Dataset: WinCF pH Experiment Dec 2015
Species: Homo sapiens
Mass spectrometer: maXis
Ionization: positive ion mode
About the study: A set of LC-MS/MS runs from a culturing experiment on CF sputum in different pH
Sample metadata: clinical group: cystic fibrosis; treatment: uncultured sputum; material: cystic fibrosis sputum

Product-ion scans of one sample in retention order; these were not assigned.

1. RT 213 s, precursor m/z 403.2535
mz=101.041 | intensity=9;
mz=110.073 | intensity=14;
mz=114.094 | intensity=9;
mz=116.073 | intensity=9;
mz=120.083 | intensity=16;
mz=121.093 | intensity=9;
mz=129.102 | intensity=30;
mz=136.074 | intensity=20;
mz=138.093 | intensity=10;
mz=143.120 | intensity=9;
mz=167.083 | intensity=11;
mz=173.127 | intensity=100;
mz=174.128 | intensity=21;
mz=189.118 | intensity=9;
mz=199.180 | intensity=17;
mz=215.075 | intensity=11;
mz=268.153 | intensity=10;
mz=341.198 | intensity=9

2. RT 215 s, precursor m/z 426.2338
mz=97.080 | intensity=28;
mz=110.071 | intensity=31;
mz=136.075 | intensity=24;
mz=159.097 | intensity=22;
mz=187.142 | intensity=27;
mz=199.180 | intensity=100;
mz=201.123 | intensity=24;
mz=215.136 | intensity=63;
mz=227.179 | intensity=43;
mz=228.103 | intensity=21;
mz=229.151 | intensity=31;
mz=231.091 | intensity=44;
mz=247.105 | intensity=28;
mz=265.117 | intensity=42;
mz=276.073 | intensity=20;
mz=279.117 | intensity=22;
mz=361.194 | intensity=25;
mz=399.195 | intensity=22

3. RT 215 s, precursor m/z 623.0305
mz=129.099 | intensity=44;
mz=167.942 | intensity=43;
mz=195.074 | intensity=68;
mz=213.088 | intensity=67;
mz=215.134 | intensity=56;
mz=226.122 | intensity=44;
mz=243.163 | intensity=46;
mz=244.115 | intensity=45;
mz=271.144 | intensity=45;
mz=315.184 | intensity=43;
mz=340.159 | intensity=45;
mz=341.169 | intensity=92;
mz=345.139 | intensity=45;
mz=454.128 | intensity=45;
mz=479.762 | intensity=45;
mz=540.004 | intensity=100;
mz=545.286 | intensity=47;
mz=559.926 | intensity=52

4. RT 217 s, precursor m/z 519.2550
mz=101.105 | intensity=15;
mz=110.071 | intensity=17;
mz=129.100 | intensity=21;
mz=130.064 | intensity=19;
mz=159.097 | intensity=33;
mz=171.113 | intensity=22;
mz=187.085 | intensity=18;
mz=195.085 | intensity=19;
mz=199.104 | intensity=17;
mz=200.147 | intensity=22;
mz=203.106 | intensity=27;
mz=241.082 | intensity=16;
mz=255.150 | intensity=29;
mz=272.172 | intensity=100;
mz=357.195 | intensity=18;
mz=429.206 | intensity=16;
mz=454.776 | intensity=20;
mz=482.256 | intensity=18

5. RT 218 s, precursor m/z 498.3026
mz=110.072 | intensity=21;
mz=115.086 | intensity=19;
mz=118.083 | intensity=23;
mz=129.101 | intensity=42;
mz=185.160 | intensity=28;
mz=187.143 | intensity=48;
mz=202.079 | intensity=20;
mz=215.137 | intensity=38;
mz=240.144 | intensity=21;
mz=251.112 | intensity=31;
mz=263.137 | intensity=29;
mz=268.144 | intensity=95;
mz=270.108 | intensity=26;
mz=286.152 | intensity=25;
mz=338.234 | intensity=19;
mz=364.203 | intensity=28;
mz=399.234 | intensity=45;
mz=498.301 | intensity=100

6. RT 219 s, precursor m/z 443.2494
mz=120.083 | intensity=6;
mz=127.087 | intensity=7;
mz=129.101 | intensity=14;
mz=130.045 | intensity=6;
mz=141.100 | intensity=6;
mz=142.083 | intensity=16;
mz=155.080 | intensity=11;
mz=157.057 | intensity=7;
mz=173.127 | intensity=11;
mz=183.146 | intensity=8;
mz=187.106 | intensity=38;
mz=201.120 | intensity=6;
mz=203.105 | intensity=8;
mz=215.135 | intensity=9;
mz=229.153 | intensity=100;
mz=230.154 | intensity=19;
mz=233.120 | intensity=6;
mz=237.135 | intensity=7

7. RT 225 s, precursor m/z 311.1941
mz=110.071 | intensity=54;
mz=120.082 | intensity=19;
mz=129.102 | intensity=100;
mz=132.100 | intensity=9;
mz=136.075 | intensity=37;
mz=156.076 | intensity=10;
mz=157.133 | intensity=39;
mz=162.101 | intensity=16;
mz=166.060 | intensity=19;
mz=181.105 | intensity=13;
mz=183.150 | intensity=13;
mz=201.120 | intensity=9;
mz=207.124 | intensity=25;
mz=209.102 | intensity=24;
mz=227.107 | intensity=10;
mz=235.117 | intensity=93;
mz=259.088 | intensity=9;
mz=292.163 | intensity=10

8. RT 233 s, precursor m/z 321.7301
mz=110.074 | intensity=20;
mz=120.081 | intensity=14;
mz=129.104 | intensity=34;
mz=130.086 | intensity=29;
mz=130.103 | intensity=15;
mz=136.077 | intensity=15;
mz=143.117 | intensity=100;
mz=147.113 | intensity=65;
mz=171.112 | intensity=13;
mz=185.091 | intensity=10;
mz=185.163 | intensity=29;
mz=199.180 | intensity=68;
mz=200.181 | intensity=16;
mz=227.173 | intensity=57;
mz=228.174 | intensity=12;
mz=237.177 | intensity=11;
mz=246.181 | intensity=55;
mz=249.164 | intensity=14

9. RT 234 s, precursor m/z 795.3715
mz=169.094 | intensity=28;
mz=182.082 | intensity=37;
mz=185.088 | intensity=25;
mz=215.138 | intensity=33;
mz=219.130 | intensity=29;
mz=259.100 | intensity=23;
mz=263.137 | intensity=33;
mz=300.138 | intensity=39;
mz=314.170 | intensity=28;
mz=384.183 | intensity=29;
mz=496.273 | intensity=23;
mz=515.226 | intensity=26;
mz=518.227 | intensity=47;
mz=580.277 | intensity=100;
mz=581.284 | intensity=50;
mz=582.283 | intensity=36;
mz=661.291 | intensity=26;
mz=683.293 | intensity=23

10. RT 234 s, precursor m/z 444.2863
mz=110.070 | intensity=35;
mz=120.080 | intensity=94;
mz=129.101 | intensity=78;
mz=132.103 | intensity=67;
mz=136.074 | intensity=90;
mz=141.063 | intensity=33;
mz=157.135 | intensity=47;
mz=183.149 | intensity=33;
mz=185.129 | intensity=35;
mz=186.160 | intensity=59;
mz=187.142 | intensity=82;
mz=199.179 | intensity=40;
mz=215.138 | intensity=87;
mz=216.137 | intensity=70;
mz=229.153 | intensity=100;
mz=230.154 | intensity=83;
mz=233.149 | intensity=82;
mz=243.132 | intensity=86

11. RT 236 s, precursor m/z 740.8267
mz=120.079 | intensity=26;
mz=132.099 | intensity=16;
mz=189.121 | intensity=36;
mz=190.141 | intensity=20;
mz=201.122 | intensity=19;
mz=217.083 | intensity=15;
mz=263.132 | intensity=23;
mz=290.169 | intensity=100;
mz=323.182 | intensity=15;
mz=396.199 | intensity=16;
mz=413.243 | intensity=22;
mz=430.244 | intensity=18;
mz=499.285 | intensity=17;
mz=514.249 | intensity=15;
mz=524.315 | intensity=35;
mz=528.339 | intensity=25;
mz=554.301 | intensity=15;
mz=666.299 | intensity=21

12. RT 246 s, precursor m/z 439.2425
mz=101.073 | intensity=8;
mz=120.081 | intensity=16;
mz=129.102 | intensity=9;
mz=130.087 | intensity=5;
mz=141.101 | intensity=9;
mz=147.112 | intensity=12;
mz=156.102 | intensity=5;
mz=183.111 | intensity=14;
mz=198.088 | intensity=7;
mz=201.123 | intensity=100;
mz=202.125 | intensity=7;
mz=229.118 | intensity=7;
mz=260.196 | intensity=6;
mz=345.147 | intensity=6;
mz=357.180 | intensity=6;
mz=373.151 | intensity=14;
mz=375.202 | intensity=7;
mz=390.178 | intensity=12
